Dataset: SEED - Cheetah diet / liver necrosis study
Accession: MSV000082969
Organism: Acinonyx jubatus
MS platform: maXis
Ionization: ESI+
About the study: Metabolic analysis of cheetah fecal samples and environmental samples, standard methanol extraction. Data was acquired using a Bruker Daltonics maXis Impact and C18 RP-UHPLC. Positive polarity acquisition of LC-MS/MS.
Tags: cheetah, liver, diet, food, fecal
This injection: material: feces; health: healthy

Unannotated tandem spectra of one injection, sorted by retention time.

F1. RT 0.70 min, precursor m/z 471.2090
72.082 → 474, 120.046 → 429, 132.065 → 2003, 166.050 → 953, 195.077 → 8472, 196.075 → 1009, 213.087 → 504, 223.070 → 10000, 224.073 → 1382, 294.140 → 1226, 295.149 → 681, 322.139 → 828

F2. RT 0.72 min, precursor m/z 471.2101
132.064 → 1409, 191.120 → 475, 195.077 → 4722, 196.077 → 660, 223.071 → 10000, 224.074 → 778, 294.140 → 856, 322.138 → 1116

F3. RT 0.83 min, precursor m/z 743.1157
105.070 → 1399, 122.096 → 1708, 622.028 → 10000, 623.031 → 1650, 644.008 → 915

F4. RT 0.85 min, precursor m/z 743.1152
105.071 → 1926, 122.096 → 1882, 622.030 → 10000, 623.033 → 1975, 624.034 → 416, 644.010 → 917

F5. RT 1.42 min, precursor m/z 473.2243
116.068 → 809, 195.076 → 6987, 196.082 → 1227, 223.071 → 10000, 224.073 → 764, 260.141 → 410, 294.143 → 1137, 295.145 → 440, 322.139 → 504

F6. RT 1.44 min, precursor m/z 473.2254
116.070 → 1799, 122.060 → 458, 195.076 → 7979, 196.079 → 528, 213.089 → 677, 223.072 → 10000, 224.073 → 1432, 232.144 → 751, 294.143 → 1445, 322.137 → 817

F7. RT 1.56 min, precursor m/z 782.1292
144.081 → 10000, 145.084 → 1226, 161.108 → 2222, 622.031 → 1774

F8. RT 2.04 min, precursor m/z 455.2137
116.071 → 1249, 195.078 → 6616, 196.078 → 588, 213.086 → 411, 223.071 → 10000, 224.073 → 940, 294.144 → 804, 322.142 → 806

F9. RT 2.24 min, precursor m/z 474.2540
70.064 → 716, 86.095 → 986, 116.071 → 588, 157.059 → 716, 157.098 → 959, 173.129 → 635, 183.112 → 1447, 185.092 → 1655, 186.092 → 669, 187.109 → 10000, 187.141 → 682, 188.110 → 709, 195.077 → 1277, 223.073 → 2493, 252.134 → 568, 256.128 → 986, 274.134 → 912, 340.152 → 594, 459.183 → 534

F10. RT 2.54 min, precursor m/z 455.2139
116.070 → 1350, 195.077 → 6299, 196.078 → 641, 223.072 → 10000, 224.074 → 1323, 294.145 → 1014, 322.140 → 982

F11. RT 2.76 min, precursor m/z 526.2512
86.097 → 542, 115.087 → 476, 116.072 → 1231, 136.068 → 836, 147.077 → 526, 164.058 → 492, 173.090 → 498, 177.068 → 482, 187.110 → 542, 199.107 → 526, 237.088 → 1260, 238.119 → 476, 266.114 → 5405, 267.119 → 887, 268.123 → 539, 284.116 → 724, 294.110 → 10000, 295.112 → 1902, 347.170 → 708, 365.181 → 2563, 366.189 → 733, 393.177 → 1600

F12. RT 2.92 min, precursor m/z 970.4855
301.117 → 613, 309.099 → 663, 416.144 → 697, 470.156 → 645, 472.208 → 651, 487.179 → 1285, 513.268 → 559, 569.218 → 950, 586.249 → 1915, 671.338 → 555, 682.303 → 1714, 685.313 → 972, 699.331 → 3870, 700.338 → 1259, 753.384 → 748, 770.404 → 884, 781.381 → 1749, 782.375 → 658, 798.397 → 10000, 799.407 → 3259, 800.406 → 1157, 970.483 → 3135

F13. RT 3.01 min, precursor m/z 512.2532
84.044 → 436, 84.081 → 476, 86.097 → 677, 101.070 → 649, 129.102 → 3826, 142.122 → 910, 143.119 → 547, 147.076 → 903, 175.072 → 454, 187.144 → 10000, 188.148 → 901, 189.087 → 616, 209.093 → 563, 215.141 → 575, 217.078 → 456, 226.118 → 1805, 244.128 → 1798, 263.139 → 1838, 264.143 → 406, 286.103 → 677, 419.142 → 483

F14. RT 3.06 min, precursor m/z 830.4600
201.122 → 2340, 212.104 → 3391, 215.140 → 6802, 299.137 → 3254, 302.172 → 4778, 311.173 → 4172, 329.183 → 3386, 398.206 → 4243, 412.220 → 7969, 416.215 → 3625, 430.228 → 5454, 499.251 → 2708, 501.300 → 2983, 511.286 → 10000, 512.283 → 2489, 529.298 → 8159, 530.299 → 3223, 580.310 → 4131, 598.318 → 6045, 616.330 → 9038, 617.329 → 2825, 830.461 → 9775

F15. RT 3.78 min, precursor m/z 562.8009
70.065 → 1089, 137.061 → 580, 151.040 → 851, 172.072 → 793, 183.148 → 880, 186.123 → 480, 214.119 → 507, 215.139 → 10000, 216.142 → 1423, 217.084 → 435, 241.094 → 529, 370.142 → 643, 371.120 → 446, 388.145 → 514

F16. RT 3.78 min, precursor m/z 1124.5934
189.089 → 786, 215.140 → 6860, 388.142 → 887, 425.276 → 5615, 426.283 → 1166, 487.213 → 851, 524.343 → 1045, 583.249 → 753, 584.229 → 1337, 601.256 → 936, 655.291 → 802, 666.274 → 1357, 667.285 → 725, 682.315 → 1279, 683.302 → 7139, 684.300 → 1552, 700.324 → 10000, 701.331 → 3042, 702.336 → 790, 910.466 → 3350, 911.477 → 1300, 1124.592 → 8735

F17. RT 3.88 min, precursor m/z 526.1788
86.098 → 716, 120.079 → 1213, 129.104 → 738, 196.945 → 547, 271.060 → 923, 315.013 → 514, 325.006 → 607, 327.020 → 640, 361.015 → 661, 369.168 → 759, 375.188 → 568, 387.156 → 519, 387.188 → 1322, 405.194 → 945, 423.211 → 601, 442.999 → 776, 485.154 → 6284, 486.155 → 1125, 503.161 → 10000, 504.166 → 1705, 505.164 → 934, 521.174 → 677

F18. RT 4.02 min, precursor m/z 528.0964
255.066 → 2256, 274.039 → 4531, 277.047 → 10000, 278.051 → 1110, 283.044 → 2983, 293.012 → 427, 311.020 → 560, 329.035 → 1015

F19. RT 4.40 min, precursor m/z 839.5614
157.133 → 927, 173.089 → 1215, 189.087 → 1215, 215.140 → 3630, 286.173 → 2394, 310.209 → 978, 328.223 → 3523, 381.248 → 1143, 399.263 → 5479, 400.264 → 1157, 411.300 → 1309, 423.289 → 920, 441.312 → 906, 467.321 → 1316, 494.334 → 2969, 496.345 → 920, 512.346 → 10000, 513.348 → 2673, 580.422 → 999, 608.422 → 1006, 625.428 → 6133, 626.434 → 2386

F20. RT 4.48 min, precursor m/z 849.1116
126.022 → 461, 271.059 → 9321, 272.064 → 1558, 309.008 → 2406, 327.019 → 1891, 339.268 → 690, 345.029 → 3857, 363.039 → 4895, 364.043 → 731, 464.283 → 10000, 465.285 → 2947, 466.287 → 577, 482.295 → 748, 579.060 → 7847, 580.063 → 3120, 581.063 → 518, 597.072 → 5786, 598.074 → 2478, 599.072 → 452

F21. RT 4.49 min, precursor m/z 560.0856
271.060 → 10000, 272.063 → 1744, 293.042 → 4233, 294.045 → 532, 309.007 → 1503, 327.017 → 1388, 345.028 → 2283, 363.039 → 2717, 364.044 → 417

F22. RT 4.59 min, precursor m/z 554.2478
120.083 → 161, 173.129 → 251, 337.108 → 170, 481.258 → 223, 500.210 → 289, 518.211 → 306, 519.248 → 206, 536.233 → 816, 537.245 → 404, 538.235 → 206, 551.386 → 340, 554.246 → 10000

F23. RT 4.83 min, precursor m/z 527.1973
355.262 → 497, 393.210 → 7246, 394.212 → 1544, 411.220 → 10000, 412.226 → 2485, 413.263 → 459, 429.233 → 5420, 430.235 → 908, 447.245 → 2263, 448.246 → 734, 465.251 → 1263, 466.259 → 461, 491.179 → 1758, 492.180 → 577, 509.188 → 3110, 510.195 → 684, 527.200 → 6714

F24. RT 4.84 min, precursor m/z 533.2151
142.938 → 10000, 144.936 → 547, 160.947 → 508, 355.263 → 952, 413.269 → 3713, 414.269 → 1477, 417.238 → 2100, 418.241 → 569, 435.251 → 1329, 533.216 → 2094

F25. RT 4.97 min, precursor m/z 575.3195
109.030 → 200, 134.096 → 176, 225.161 → 165, 301.154 → 185, 367.303 → 234, 370.174 → 163, 370.686 → 165, 413.263 → 189, 423.089 → 198, 429.259 → 240, 449.147 → 176, 520.309 → 973, 521.308 → 337, 575.322 → 10000

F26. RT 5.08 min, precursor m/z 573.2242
164.920 → 518, 166.087 → 2209, 283.060 → 1830, 448.140 → 10000, 449.144 → 3086, 450.145 → 643

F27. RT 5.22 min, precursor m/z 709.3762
596.294 → 193, 709.377 → 10000

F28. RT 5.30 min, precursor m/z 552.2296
149.133 → 640, 161.131 → 547, 175.106 → 463, 175.151 → 573, 201.163 → 726, 215.178 → 440, 339.271 → 484, 357.279 → 3101, 395.225 → 8403, 396.231 → 2471, 413.237 → 8750, 414.238 → 2681, 431.246 → 4243, 432.250 → 606, 493.193 → 10000, 494.196 → 3035, 495.193 → 776, 511.204 → 7793, 512.208 → 2534, 513.207 → 660, 529.216 → 3186, 530.221 → 1133

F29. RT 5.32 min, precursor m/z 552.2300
175.109 → 1216, 215.181 → 502, 357.281 → 1508, 395.227 → 7334, 396.230 → 1541, 413.236 → 8667, 414.240 → 2512, 431.249 → 3608, 432.250 → 1078, 449.260 → 739, 493.194 → 8667, 494.198 → 2939, 495.199 → 982, 511.204 → 10000, 512.208 → 3184, 513.211 → 986, 513.369 → 434, 529.214 → 7095, 530.216 → 1996, 531.215 → 887, 547.225 → 1584, 548.227 → 566

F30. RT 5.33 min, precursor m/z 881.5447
337.252 → 490, 339.265 → 448, 355.264 → 10000, 356.267 → 1871, 357.280 → 6685, 358.280 → 1439, 373.274 → 8247, 374.276 → 2113, 375.283 → 963, 397.270 → 658

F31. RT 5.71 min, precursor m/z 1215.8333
823.540 → 10000, 824.544 → 5132, 825.547 → 1437

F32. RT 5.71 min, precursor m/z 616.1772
540.010 → 368, 555.168 → 239, 557.165 → 3484, 558.166 → 1294, 559.171 → 194, 614.180 → 734, 616.177 → 10000

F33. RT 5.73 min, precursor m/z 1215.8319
435.248 → 1384, 819.508 → 4380, 820.512 → 4143, 821.523 → 10000, 822.527 → 4631, 823.535 → 2795, 824.539 → 1075, 825.526 → 1312, 826.529 → 630

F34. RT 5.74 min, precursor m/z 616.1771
309.259 → 376, 355.261 → 284, 373.276 → 174, 374.283 → 154, 393.976 → 190, 413.265 → 371, 455.998 → 152, 477.992 → 257, 498.153 → 215, 540.007 → 272, 555.168 → 238, 556.172 → 192, 557.165 → 3669, 558.167 → 1343, 559.174 → 233, 614.183 → 710, 616.177 → 10000

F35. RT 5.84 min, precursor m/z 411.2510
84.080 → 134, 95.085 → 176, 107.085 → 210, 109.101 → 170, 119.084 → 352, 135.118 → 137, 143.083 → 128, 161.134 → 174, 171.112 → 122, 189.160 → 180, 197.135 → 216, 239.180 → 162, 355.258 → 162, 395.302 → 215, 396.298 → 118, 411.251 → 10000

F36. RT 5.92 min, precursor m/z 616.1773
393.974 → 434, 413.981 → 327, 433.998 → 304, 475.989 → 451, 477.988 → 699, 528.154 → 284, 529.154 → 307, 540.006 → 1875, 543.170 → 255, 555.173 → 333, 555.375 → 336, 557.164 → 3181, 558.019 → 594, 558.168 → 1649, 559.178 → 581, 572.154 → 2384, 573.154 → 1035, 574.165 → 294, 586.158 → 411, 587.178 → 372, 614.170 → 2542, 616.176 → 10000

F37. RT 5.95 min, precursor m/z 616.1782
140.066 → 537, 455.976 → 465, 477.995 → 514, 497.369 → 559, 513.148 → 555, 540.004 → 2102, 553.250 → 563, 554.134 → 680, 555.172 → 688, 557.162 → 3662, 558.019 → 630, 558.163 → 1011, 559.327 → 724, 572.157 → 4700, 573.155 → 2505, 575.314 → 698, 577.344 → 1252, 578.342 → 680, 586.169 → 617, 595.349 → 640, 614.166 → 3215, 616.176 → 10000

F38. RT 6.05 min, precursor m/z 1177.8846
339.269 → 529, 357.279 → 10000, 358.283 → 2642, 375.290 → 2095, 376.293 → 569, 785.592 → 1866, 786.596 → 1009

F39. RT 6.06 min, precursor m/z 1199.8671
415.282 → 10000, 416.286 → 2620, 417.289 → 418, 433.293 → 1209, 807.575 → 1959, 808.578 → 1067

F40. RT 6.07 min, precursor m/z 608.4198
215.179 → 530, 339.268 → 571, 357.279 → 10000, 358.282 → 2791, 413.237 → 900, 431.248 → 3887, 432.250 → 1055, 449.259 → 3752, 450.263 → 1055, 467.269 → 1504, 468.273 → 492

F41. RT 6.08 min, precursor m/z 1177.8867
339.269 → 964, 357.280 → 10000, 358.283 → 4185, 359.286 → 529, 375.290 → 2869, 376.293 → 759, 767.583 → 461, 785.593 → 2316, 786.596 → 1261

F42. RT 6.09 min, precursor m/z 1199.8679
413.267 → 730, 415.283 → 10000, 416.287 → 2644, 417.290 → 426, 433.293 → 1236, 807.575 → 1826, 808.579 → 1008

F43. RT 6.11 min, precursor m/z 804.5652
357.280 → 1543, 358.283 → 440, 413.267 → 10000, 414.271 → 2712, 415.282 → 4888, 416.285 → 878, 433.293 → 532

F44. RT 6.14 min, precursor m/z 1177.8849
339.269 → 552, 355.264 → 1532, 357.279 → 10000, 358.286 → 3130, 373.279 → 639, 375.290 → 1813, 376.293 → 565, 439.363 → 466, 785.593 → 1287

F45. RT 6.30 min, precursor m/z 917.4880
917.489 → 10000

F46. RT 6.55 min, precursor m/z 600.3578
559.330 → 3022, 560.331 → 714, 561.344 → 440, 577.342 → 10000, 578.346 → 4082, 579.343 → 1188, 595.354 → 3389, 596.355 → 1188

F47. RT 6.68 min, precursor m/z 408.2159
310.305 → 729, 406.192 → 272, 408.216 → 10000

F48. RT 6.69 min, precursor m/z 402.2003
85.029 → 1849, 95.085 → 669, 149.135 → 551, 222.987 → 781, 283.194 → 528, 283.260 → 674, 301.210 → 1107, 311.304 → 467, 312.299 → 720, 344.244 → 478, 384.189 → 573, 400.336 → 905, 402.199 → 10000

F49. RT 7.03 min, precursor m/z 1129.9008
323.274 → 430, 341.284 → 1511, 359.295 → 10000, 360.299 → 2252

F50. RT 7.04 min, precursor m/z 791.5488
397.241 → 707, 415.254 → 5415, 416.259 → 1407, 417.257 → 608, 433.262 → 5596, 434.267 → 2228, 435.265 → 515, 451.275 → 10000, 452.278 → 3032, 455.267 → 409, 791.546 → 5415

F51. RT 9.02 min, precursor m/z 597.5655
97.102 → 275, 99.064 → 285, 113.077 → 272, 283.260 → 577, 310.314 → 460, 311.310 → 522, 331.303 → 266, 345.285 → 505, 579.555 → 1565, 580.555 → 590, 595.303 → 386, 597.563 → 10000

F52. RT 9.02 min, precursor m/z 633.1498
223.062 → 458, 225.061 → 273, 266.999 → 186, 268.998 → 314, 283.049 → 170, 283.264 → 508, 285.011 → 333, 287.009 → 153, 299.063 → 373, 309.276 → 244, 311.293 → 267, 355.072 → 500, 356.069 → 336, 357.071 → 1020, 358.067 → 249, 359.031 → 154, 361.028 → 270, 372.099 → 163, 373.095 → 321, 431.088 → 164, 631.576 → 238, 633.148 → 10000

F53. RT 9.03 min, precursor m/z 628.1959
73.047 → 892, 207.034 → 575, 223.064 → 4221, 224.065 → 1163, 225.045 → 1953, 226.045 → 505, 266.997 → 1273, 281.051 → 1539, 285.010 → 2864, 286.011 → 910, 297.082 → 702, 299.062 → 3792, 300.063 → 1035, 341.016 → 1019, 355.071 → 10000, 356.072 → 2922, 357.068 → 2123, 359.030 → 1976, 371.101 → 2015, 372.106 → 589, 429.092 → 623, 430.082 → 663

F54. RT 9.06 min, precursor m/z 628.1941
73.048 → 840, 167.056 → 1226, 207.026 → 511, 223.064 → 6182, 224.068 → 1074, 225.042 → 2113, 267.000 → 2179, 281.052 → 2179, 285.011 → 3044, 286.010 → 659, 299.064 → 3638, 300.068 → 1143, 303.024 → 745, 355.071 → 10000, 356.073 → 4202, 357.062 → 2087, 359.032 → 2520, 360.027 → 598, 371.100 → 2023, 372.099 → 793, 373.096 → 884, 429.093 → 1096

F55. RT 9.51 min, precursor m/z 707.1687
209.030 → 148, 223.064 → 400, 224.069 → 195, 225.047 → 195, 227.039 → 170, 281.055 → 155, 285.014 → 214, 287.010 → 208, 299.065 → 287, 300.061 → 280, 301.058 → 161, 343.015 → 222, 355.069 → 422, 356.071 → 548, 357.068 → 562, 358.066 → 222, 360.028 → 191, 361.027 → 351, 372.102 → 191, 373.101 → 151, 431.088 → 269, 707.167 → 10000

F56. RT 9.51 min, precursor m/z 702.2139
207.035 → 709, 223.064 → 3511, 225.045 → 1648, 266.999 → 1459, 281.050 → 1526, 285.011 → 1984, 286.013 → 865, 297.082 → 731, 299.062 → 2910, 300.061 → 859, 301.062 → 819, 341.017 → 1770, 355.070 → 10000, 356.071 → 3762, 357.072 → 2201, 359.029 → 3506, 360.026 → 1305, 371.103 → 2329, 372.099 → 859, 429.087 → 2394, 430.088 → 1378, 445.121 → 972

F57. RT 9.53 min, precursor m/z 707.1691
73.047 → 112, 223.063 → 518, 224.063 → 161, 225.047 → 153, 283.049 → 115, 285.013 → 122, 287.010 → 228, 299.061 → 234, 300.059 → 257, 301.059 → 236, 343.016 → 138, 355.073 → 578, 356.071 → 413, 357.067 → 560, 358.071 → 223, 359.025 → 144, 360.033 → 188, 361.027 → 280, 362.030 → 150, 373.099 → 133, 431.087 → 130, 707.169 → 10000

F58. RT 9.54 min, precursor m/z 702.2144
73.047 → 559, 149.046 → 1180, 223.064 → 3411, 224.065 → 828, 225.045 → 1004, 266.999 → 1011, 281.051 → 1639, 285.010 → 1974, 299.061 → 3486, 300.063 → 1053, 301.061 → 823, 341.020 → 2339, 355.069 → 10000, 356.069 → 3601, 357.067 → 1274, 359.029 → 4670, 360.027 → 1193, 361.030 → 577, 371.103 → 2128, 372.098 → 959, 429.090 → 2942, 430.090 → 587

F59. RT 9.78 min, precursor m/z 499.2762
162.906 → 735, 284.815 → 603, 369.255 → 557, 497.381 → 815, 499.273 → 10000

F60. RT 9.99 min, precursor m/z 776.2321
149.044 → 1160, 223.064 → 2922, 224.066 → 833, 266.999 → 977, 281.050 → 1774, 285.010 → 1638, 297.083 → 936, 299.061 → 3459, 300.063 → 1144, 341.019 → 1412, 355.070 → 10000, 356.070 → 3425, 357.069 → 1873, 359.028 → 2629, 360.029 → 724, 361.027 → 864, 371.102 → 2893, 372.102 → 1449, 373.090 → 787, 429.089 → 1936, 430.092 → 729, 445.120 → 1287

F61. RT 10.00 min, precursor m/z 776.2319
73.048 → 745, 149.045 → 771, 223.063 → 3547, 225.045 → 1135, 267.001 → 751, 281.054 → 2223, 285.010 → 1792, 299.061 → 3262, 300.062 → 905, 341.019 → 1588, 342.023 → 741, 355.071 → 10000, 356.070 → 3037, 357.067 → 1614, 359.029 → 3831, 360.032 → 1242, 361.026 → 745, 371.102 → 2854, 372.104 → 966, 373.096 → 817, 429.090 → 1998, 430.091 → 756

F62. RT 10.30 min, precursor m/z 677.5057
115.078 → 252, 128.033 → 414, 435.288 → 1107, 436.286 → 359, 590.481 → 1052, 591.486 → 424, 660.492 → 252, 675.461 → 259, 677.507 → 10000

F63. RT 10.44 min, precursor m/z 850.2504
149.045 → 614, 223.064 → 2305, 224.064 → 537, 267.001 → 730, 281.051 → 1404, 285.012 → 1598, 297.083 → 726, 299.061 → 2422, 300.061 → 850, 341.018 → 1154, 355.070 → 10000, 356.070 → 3083, 357.070 → 1886, 359.028 → 2529, 360.029 → 989, 371.100 → 3945, 372.101 → 1632, 373.097 → 710, 429.089 → 2240, 430.091 → 1116, 431.088 → 505, 445.120 → 1054
